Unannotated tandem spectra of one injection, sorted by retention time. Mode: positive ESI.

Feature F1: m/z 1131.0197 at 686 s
strong (>30%): 1131.0177
medium (5-30%): 857.7556 577.5167 831.7454 575.5007
weak (<5%): 603.5383 605.5476 549.4911 601.5178 551.5057 1113.9991 522.3587 1113.9550 829.7376 579.5500 936.8450 829.7131 859.7516 833.7562 547.4702 579.5304 829.7665

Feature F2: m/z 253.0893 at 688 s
strong (>30%): 195.0366 116.9687 59.0635
medium (5-30%): 253.0890 134.9790
weak (<5%): 88.9381 114.9528 152.9894

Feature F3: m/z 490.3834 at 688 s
strong (>30%): 100.1128 238.0857 237.0842 195.0361
medium (5-30%): 196.0415 391.2839 455.3265 432.1120 296.1458 217.0187 116.9730 83.0884 59.0631 360.9846 342.0147 473.2741 455.3047 455.3658 455.3468 207.0955 89.0650
weak (<5%): 239.0047

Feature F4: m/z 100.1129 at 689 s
strong (>30%): 55.0578 83.0881 100.1146
weak (<5%): 53.0414

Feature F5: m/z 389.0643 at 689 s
strong (>30%): 195.0364
medium (5-30%): 116.9686 371.0528 389.0656
weak (<5%): 134.9790

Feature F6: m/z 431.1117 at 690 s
strong (>30%): 237.0830 195.0352
medium (5-30%): 116.9681 431.1126
weak (<5%): 134.9780 152.9870

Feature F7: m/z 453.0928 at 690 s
strong (>30%): 259.0646 453.0925 217.0175
weak (<5%): 392.9443

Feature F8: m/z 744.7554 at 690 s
strong (>30%): 744.7515 727.7313 447.4915
medium (5-30%): 279.2296 184.0722 97.1033
weak (<5%): 603.5387 517.4792 629.6334 709.5053 643.6415 298.2739 111.1188 139.1489 464.5176 666.3823 503.4897 727.5540 85.1040 83.0873 251.2672 433.4019

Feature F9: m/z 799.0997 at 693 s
strong (>30%): 411.0464 217.0180 605.0706
medium (5-30%): 799.1018
weak (<5%): 587.0562 393.0355

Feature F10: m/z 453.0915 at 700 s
strong (>30%): 259.0623 217.0186
medium (5-30%): 453.0925

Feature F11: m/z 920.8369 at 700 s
strong (>30%): 920.8332 623.5717
medium (5-30%): 369.3501 647.5731
weak (<5%): 903.8105 367.3331 535.4666 649.5957

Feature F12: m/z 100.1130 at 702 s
strong (>30%): 55.0575 83.0875 100.1140
weak (<5%): 53.0414

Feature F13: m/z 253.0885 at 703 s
strong (>30%): 195.0367 116.9689 59.0636
medium (5-30%): 253.0893 134.9794
weak (<5%): 88.9382 114.9529 152.9894 193.0036

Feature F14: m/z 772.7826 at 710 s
strong (>30%): 755.7654 772.7886 475.5211
medium (5-30%): 184.0736 492.5539 643.6328
weak (<5%): 545.5210 279.2260 197.2218 599.6620 578.4431 531.4947 347.3675 571.6331 111.1163 585.6242 549.4846 433.4285 489.4737 755.8162 83.0876 517.4888

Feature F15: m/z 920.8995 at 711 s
strong (>30%): 647.6281 920.8915 621.6134
medium (5-30%): 577.5154 903.8676 649.6451 619.5981 675.6580
weak (<5%): 549.4857 369.3498 551.5033

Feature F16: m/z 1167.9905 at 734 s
strong (>30%): 429.3718 1167.9905 445.3661
weak (<5%): 503.4177 430.3794

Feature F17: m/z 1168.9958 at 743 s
strong (>30%): 1168.9979 429.3716 430.3755
medium (5-30%): 445.3659 446.3702
weak (<5%): 503.4244 1110.9414 504.4169 488.4343

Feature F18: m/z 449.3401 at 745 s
strong (>30%): 449.3424 59.0632
medium (5-30%): 195.0355 238.9988 196.0386 232.9848 387.0863 254.0884 361.0279
weak (<5%): 116.9685 254.9822 197.0388 255.0975 345.0128 278.9926 405.0394 388.9705 272.9733 255.1978 368.3384 253.0835 367.1040

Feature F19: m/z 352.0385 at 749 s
strong (>30%): 232.9832 293.0024
medium (5-30%): 148.8897 352.0428 250.9916 146.8745 335.2823 195.0373 311.0158 292.0237 59.0635
weak (<5%): 317.2474 237.0876 266.9875 291.9803 116.9687 291.9619

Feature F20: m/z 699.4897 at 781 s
strong (>30%): 699.4884
medium (5-30%): 601.5145 579.5330
weak (<5%): 639.1453 639.1800 697.2450 657.1655 682.5286 370.3545 595.1837 639.2399 429.2198 429.2452 195.0380 120.9679 595.1539 639.2889 217.0192

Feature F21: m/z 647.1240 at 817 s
strong (>30%): 453.0911 259.0649 217.0177
medium (5-30%): 411.0457
weak (<5%): 647.1238 586.9437 542.9738

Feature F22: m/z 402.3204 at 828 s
strong (>30%): 385.2968 256.9625 341.9455 281.9574
medium (5-30%): 237.9683 283.2636 342.0901 257.0037 385.2316 59.0639 214.9538 239.0002 342.0167 367.2964 366.3283 384.3439 260.0681 259.0638 217.0205 384.3273 339.1512 275.0096

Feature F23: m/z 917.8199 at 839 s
strong (>30%): 917.8233
weak (<5%): 59.0628 723.5110 832.5666 822.4537 840.4675 835.6150 835.6464 857.7686 857.9546 832.6086 613.8890 882.5701 857.9133 852.5354 832.5446 618.4888

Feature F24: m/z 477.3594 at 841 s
strong (>30%): 477.3655 417.0496 59.0632 195.0354
medium (5-30%): 217.0168 460.2819 372.9437 223.0248 283.2267 357.0036 314.9843 417.0110 356.9084 345.0963 372.9863 263.0193 416.9810 391.0010 416.9578 269.0358 356.9609 259.0713

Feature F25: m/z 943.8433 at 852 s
strong (>30%): 943.8369
weak (<5%): 59.0629 195.0384 883.5637

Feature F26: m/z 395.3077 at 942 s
strong (>30%): 201.0445 395.3029 335.0523 232.9824
medium (5-30%): 59.0627 293.0039 195.0355 140.9866 219.0558 269.0362 98.9404 334.9776 148.8887 233.9874 294.0059 314.9822 250.9906
weak (<5%): 274.9506 336.0580 146.8718 290.9897 217.0165

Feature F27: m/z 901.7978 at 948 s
strong (>30%): 901.7849
medium (5-30%): 602.5208 604.5309 601.5244 603.5373
weak (<5%): 737.4401 884.7803 841.5023 841.5731 737.4170 601.4918 59.0628 237.0854

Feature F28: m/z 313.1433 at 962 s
strong (>30%): 149.0238 91.0558 313.1435
medium (5-30%): 205.0863 269.0338 105.0306 295.0850 59.0635 226.9901 284.0951 252.9917
weak (<5%): 187.0326 296.1902 217.0170 239.0713 271.9422 193.0041 222.1241 256.1002 65.0415 285.1062 157.0310

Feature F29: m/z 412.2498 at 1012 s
strong (>30%): 232.9821 217.0178 218.0211 293.0033 352.0402
medium (5-30%): 250.9912 311.0139 148.8887 100.1126 412.2475 292.0188 146.8733 371.1656
weak (<5%): 291.9602 294.0072 233.9861

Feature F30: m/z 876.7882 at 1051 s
strong (>30%): 876.7947 577.5145 603.5334
weak (<5%): 579.5296 859.7707 605.5407 578.5037 575.4991

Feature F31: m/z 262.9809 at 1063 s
strong (>30%): 262.9820 104.9930 143.0555 101.0087
medium (5-30%): 203.1136 82.9993 203.0759 101.9504 143.0192 162.0071 143.0358 161.0657 180.9780 142.9767 195.0361 203.0318 98.9754
weak (<5%): 119.0192 142.0352 116.9692 220.9716 161.0290

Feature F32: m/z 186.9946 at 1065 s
strong (>30%): 104.9933
medium (5-30%): 186.9971 169.9663 127.9573
weak (<5%): 85.9462 123.0880 129.1026

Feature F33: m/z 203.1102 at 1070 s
strong (>30%): 101.0087 82.9989 143.0553
medium (5-30%): 203.1114 143.0202 161.0649 167.0814 155.0820 185.0903 101.9503 96.0700 119.0187 111.0034 161.9767 125.0700 173.1064 161.0334 142.9365 186.1147
weak (<5%): 180.0187 161.0907 188.1316

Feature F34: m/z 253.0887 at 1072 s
strong (>30%): 195.0360 116.9683 59.0630
medium (5-30%): 253.0895 134.9784
weak (<5%): 88.9375 152.9883 114.9527

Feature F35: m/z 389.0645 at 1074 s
strong (>30%): 195.0362
medium (5-30%): 116.9685 371.0538 389.0647
weak (<5%): 134.9785

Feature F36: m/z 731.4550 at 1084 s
strong (>30%): 731.4522
medium (5-30%): 722.9651 133.0907 265.1741 670.8359
weak (<5%): 177.1111

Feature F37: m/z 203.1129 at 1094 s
strong (>30%): 82.9987 101.0088 143.0546 143.0203
medium (5-30%): 203.1141 111.0053 161.0628 102.9682 167.0744 125.0686
weak (<5%): 142.0399 161.0307 119.0187 125.0214 139.0750 173.1092 100.9686 101.9758 161.1024 84.0012 96.0681 185.1361

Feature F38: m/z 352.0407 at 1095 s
strong (>30%): 232.9843 293.0014
medium (5-30%): 148.8889 146.8735 250.9850 292.0208 251.0030 311.0217 274.9306 310.9990
weak (<5%): 291.9986 172.9350 232.9204 190.9359 233.9867

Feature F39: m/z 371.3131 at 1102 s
strong (>30%): 59.0639 195.0404 232.9874 116.9707 310.9859 293.0010 146.8717
medium (5-30%): 195.0548 329.0035 256.9641 250.9955 129.0531 268.9595 214.9496 250.8673 134.9799
weak (<5%): 336.3371 111.0415

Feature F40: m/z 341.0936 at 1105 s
strong (>30%): 341.0980
medium (5-30%): 296.9607 214.9541 220.9421 258.9701 219.0166 158.9957 98.9770 240.9861 218.9577 152.0564
weak (<5%): 221.0377 229.0423 218.9373 219.0582 260.9550 165.0722 172.9448 160.9957 161.0038 160.0040 159.0328

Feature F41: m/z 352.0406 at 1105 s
strong (>30%): 232.9827 293.0045 148.8873
medium (5-30%): 146.8765 250.9908 352.0410 311.0183 292.0268
weak (<5%): 274.9259 317.1833 335.2787 310.0193 251.0080 59.0622 233.9877 310.9770 294.7713 231.9161

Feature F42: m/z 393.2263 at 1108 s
strong (>30%): 374.9387 216.9509 376.2624
medium (5-30%): 149.0234 256.9615 272.9650 234.8861 232.9836 272.9453 292.9991 214.9492 376.1920 333.0388 248.8350 272.9146 272.9944 290.9213 330.8729 350.8547 332.8969 228.9805
weak (<5%): 100.1101

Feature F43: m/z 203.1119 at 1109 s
strong (>30%): 101.0089 82.9988 143.0563
medium (5-30%): 161.0681 143.0181 119.0217 111.0056 167.0799 185.0918 203.1094 125.0734 125.0649 173.1034 84.0020 161.0273 143.0352 101.9702 123.0790
weak (<5%): 161.9699 162.0071 102.9702 125.0332

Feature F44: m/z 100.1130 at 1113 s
strong (>30%): 55.0573 83.0872 100.1133
weak (<5%): 53.0418

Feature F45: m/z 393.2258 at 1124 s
strong (>30%): 149.0230 216.9484 374.9391 376.2614 232.9840
medium (5-30%): 272.9584 256.9677 293.0052 332.9475 272.9376 234.8856 374.9933 271.9410 352.0347 332.8713 332.9743 332.9218 194.9063 59.0638 290.9244 167.0326 228.9765

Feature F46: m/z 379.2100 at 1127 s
strong (>30%): 214.9541 258.9633
medium (5-30%): 256.9650 196.9428 256.9997 154.9328 319.0011 172.9430 232.9646 275.0096 276.9668
weak (<5%): 257.9675 149.0234 198.9565 274.9778 98.9761 318.9660 280.0946 379.2044 260.9583

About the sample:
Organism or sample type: Homo sapiens
Treatment: electroconvulsive therapy
Material: blood plasma
Clinical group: treatment-resistant depression
Method: QTOF positive mode
Time: baseline before first ECT
Study: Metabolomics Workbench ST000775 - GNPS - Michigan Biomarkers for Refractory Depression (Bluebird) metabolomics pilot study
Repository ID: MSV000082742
